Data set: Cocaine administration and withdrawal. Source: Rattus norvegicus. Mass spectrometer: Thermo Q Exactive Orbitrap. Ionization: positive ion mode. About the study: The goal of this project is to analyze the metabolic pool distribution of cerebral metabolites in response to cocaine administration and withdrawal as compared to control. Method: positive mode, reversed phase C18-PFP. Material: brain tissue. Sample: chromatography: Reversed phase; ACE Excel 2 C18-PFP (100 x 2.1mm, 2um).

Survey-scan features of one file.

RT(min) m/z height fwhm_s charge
4.20 826.4 4.4e4 4 -
4.20 885.5 4.3e4 5 -
4.20 955.1 4.3e4 6 -
4.20 982.8 4.2e4 8 -
4.20 891.3 3.8e4 5 -
4.20 953.6 3.5e4 5 -
4.20 817.6 3.4e4 3 -
4.20 711.9 3.2e4 2 -
4.21 286.2 8.3e4 3 -
4.21 709.4 5.5e4 2 1
4.21 287.2 5.1e4 2 -
4.21 877.5 4.4e4 6 -
4.21 285.3 4.2e4 3 -
4.21 900.2 4.1e4 3 -
4.21 817.1 3.9e4 5 -
4.22 932.2 7.7e4 4 -
4.22 294.3 6.7e4 2 -
4.22 886.8 5.4e4 3 1
4.22 950.9 4.5e4 3 1
4.22 911.2 4.2e4 4 -
4.22 820.5 4.1e4 5 -
4.22 330.2 3.4e4 4 -
4.23 731.7 1.1e5 2 -
4.23 494.4 9.1e4 3 -
4.23 869.6 7.2e4 2 -
4.23 945.0 4.8e4 4 -
4.23 927.3 4.7e4 3 -
4.23 941.0 4.5e4 3 -
4.23 482.4 4.2e4 2 1
4.23 488.0 3.6e4 3 -
4.23 922.6 3.4e4 2 -
4.24 938.3 7.6e4 4 -
4.24 489.1 6.2e4 3 -
4.24 954.3 4.9e4 2 -
4.24 953.1 4.2e4 4 -
4.24 845.9 3.9e4 6 -
4.24 855.1 3.2e4 4 -
4.25 497.2 7.6e4 2 1
4.25 814.3 5.5e4 3 -
4.25 754.0 5.3e4 4 1
4.25 920.7 3.7e4 4 -
4.26 502.8 7.1e4 3 1
4.26 491.3 7.0e4 2 1
4.26 510.1 6.1e4 4 -
4.26 771.6 5.9e4 4 -
4.26 868.6 5.5e4 3 -
4.26 766.0 5.7e4 2 -
4.26 760.4 5.4e4 2 -
4.26 781.8 4.6e4 2 -
4.26 780.9 3.7e4 2 -
4.26 368.3 3.6e4 6 -
4.26 789.4 3.3e4 5 -
4.27 775.8 5.6e4 3 -
4.27 838.9 4.9e4 2 -
4.27 940.0 4.8e4 2 -
4.27 771.2 4.2e4 4 -
4.27 773.1 3.7e4 3 1
4.28 517.5 7.5e4 2 -
4.28 511.7 7.1e4 2 -
4.28 992.3 6.5e4 3 1
4.28 839.7 5.3e4 2 -
4.28 921.6 4.0e4 3 -
4.28 194.2 3.9e4 16 -
4.28 784.5 3.5e4 6 -
4.29 161.1 1.4e5 3 -
4.29 974.0 1.0e5 3 1
4.29 920.2 7.3e4 3 -
4.29 993.0 6.0e4 4 -
4.29 830.5 4.9e4 2 -
4.29 968.8 4.4e4 3 -
4.30 985.2 1.4e5 3 -
4.30 981.5 1.2e5 3 1
4.30 307.2 1.0e5 2 1
4.30 178.0 1.0e5 2 -
4.30 995.3 8.6e4 3 1
4.30 797.6 7.6e4 2 1
4.30 994.2 6.4e4 3 -
4.30 997.9 6.2e4 3 1
4.30 991.3 4.3e4 4 -
4.30 117.2 3.5e4 28 -
4.30 532.1 5.6e4 2 -
4.30 356.2 4.1e4 2 1
4.30 160.3 4.0e4 14 -
4.31 960.9 5.2e4 4 -
4.31 774.8 3.5e4 2 -
4.31 520.4 3.3e4 3 -
4.32 541.1 6.0e4 3 1
4.32 546.8 6.9e4 2 -
4.32 554.1 6.7e4 2 -
4.32 547.9 5.5e4 3 -
4.32 535.2 4.5e4 2 1
4.32 851.6 3.6e4 3 -
4.33 380.3 8.3e4 2 -
4.33 964.1 4.0e4 2 -
4.34 568.9 7.1e4 3 -
4.34 561.5 6.5e4 2 -
4.34 562.5 5.9e4 3 -
4.34 556.0 5.3e4 1 -
4.34 889.5 3.5e4 2 1
4.34 894.8 3.2e4 3 -
4.35 944.4 8.3e4 2 -
4.35 953.7 7.4e4 3 -
4.35 937.8 4.2e4 2 -
4.35 125.2 3.9e4 39 -
4.35 932.8 6.9e4 3 -
4.35 938.3 6.0e4 3 1
4.35 564.7 5.4e4 2 -
4.35 943.6 5.3e4 3 -
4.35 969.6 3.8e4 1 -
4.35 959.4 3.6e4 4 1
4.35 957.6 3.5e4 6 -
4.35 616.3 3.3e4 4 1
4.36 416.3 7.0e4 2 1
4.36 576.1 7.0e4 1 -
4.36 583.3 6.9e4 2 -
4.36 864.0 5.7e4 2 -
4.36 577.0 5.2e4 1 -
4.36 570.5 5.1e4 2 -
4.36 441.0 4.7e4 2 -
4.36 992.2 4.1e4 3 -
4.36 950.7 3.2e4 6 -
4.37 242.0 1.0e5 2 -
4.37 231.0 7.6e4 2 -
4.37 232.1 3.2e4 12 -
4.37 452.0 7.7e4 2 -
4.37 585.2 4.9e4 2 -
4.37 857.6 4.0e4 3 1
4.38 591.1 7.7e4 2 -
4.39 929.7 1.1e5 3 1
4.39 984.4 6.6e4 3 -
4.39 987.4 6.4e4 4 -
4.39 605.4 5.7e4 2 1
4.39 597.2 5.7e4 2 -
4.39 928.2 5.6e4 4 -
4.39 865.8 5.2e4 3 -
4.39 927.2 4.8e4 3 -
4.39 737.3 3.2e4 3 -
4.40 922.0 1.5e5 2 1
4.40 463.0 9.3e4 3 1
4.40 988.3 7.7e4 3 -
4.40 936.1 5.0e4 3 1
4.40 964.6 4.2e4 2 -
4.40 599.7 3.9e4 2 -
4.40 934.8 3.7e4 5 -
4.40 770.9 3.5e4 2 1
4.40 925.7 3.4e4 4 -
4.40 908.8 1.2e5 3 1
4.40 926.7 6.6e4 5 1
4.40 759.5 6.0e4 3 -
4.40 833.2 4.4e4 3 1
4.40 933.8 3.9e4 3 -
4.40 473.6 3.7e4 4 -
4.40 951.2 3.6e4 2 -
4.40 765.5 3.6e4 3 -
4.40 946.6 3.4e4 3 1
4.40 860.1 3.3e4 5 -
4.40 941.3 3.3e4 3 1
4.41 474.1 9.9e4 1 -
4.41 991.7 7.9e4 2 -
4.41 997.0 6.2e4 3 -
4.41 998.8 5.5e4 4 1
4.41 827.2 4.5e4 2 -
4.41 966.6 4.4e4 4 -
4.41 456.5 4.0e4 3 -
4.41 461.3 4.0e4 3 -
4.41 608.6 3.7e4 2 1
4.41 795.9 3.2e4 2 -
4.42 469.6 3.5e4 2 -
4.42 485.1 1.4e5 3 -
4.42 640.5 1.2e5 2 -
4.42 989.1 8.7e4 4 -
4.42 230.1 4.0e4 3 -
4.43 988.8 1.5e5 3 1
4.43 486.3 1.1e5 8 1
4.43 993.1 6.7e4 3 1
4.43 472.3 5.3e4 3 -
4.43 635.0 5.3e4 2 -
4.43 467.7 3.6e4 2 -
4.44 496.1 1.5e5 2 1
4.44 655.2 9.8e4 2 -
4.44 978.6 8.1e4 2 1
4.44 997.8 6.0e4 4 -
4.44 976.0 5.6e4 4 -
4.44 491.7 5.0e4 1 -
4.44 330.2 4.7e4 3 -
4.44 483.2 4.2e4 3 -
4.45 290.2 4.7e4 2 -
4.45 507.1 1.4e5 2 1
4.45 502.9 5.9e4 1 -
4.45 206.9 4.9e4 16 -
4.45 664.2 4.7e4 2 -
4.46 669.9 1.0e5 2 -
4.46 840.0 9.7e4 5 -
4.46 498.4 5.5e4 2 1
4.46 995.8 4.1e4 3 -
4.46 214.2 3.8e4 3 -
4.47 871.3 1.0e5 3 -
4.47 839.5 6.9e4 2 -
4.47 888.9 5.4e4 4 -
4.47 843.2 4.5e4 4 -
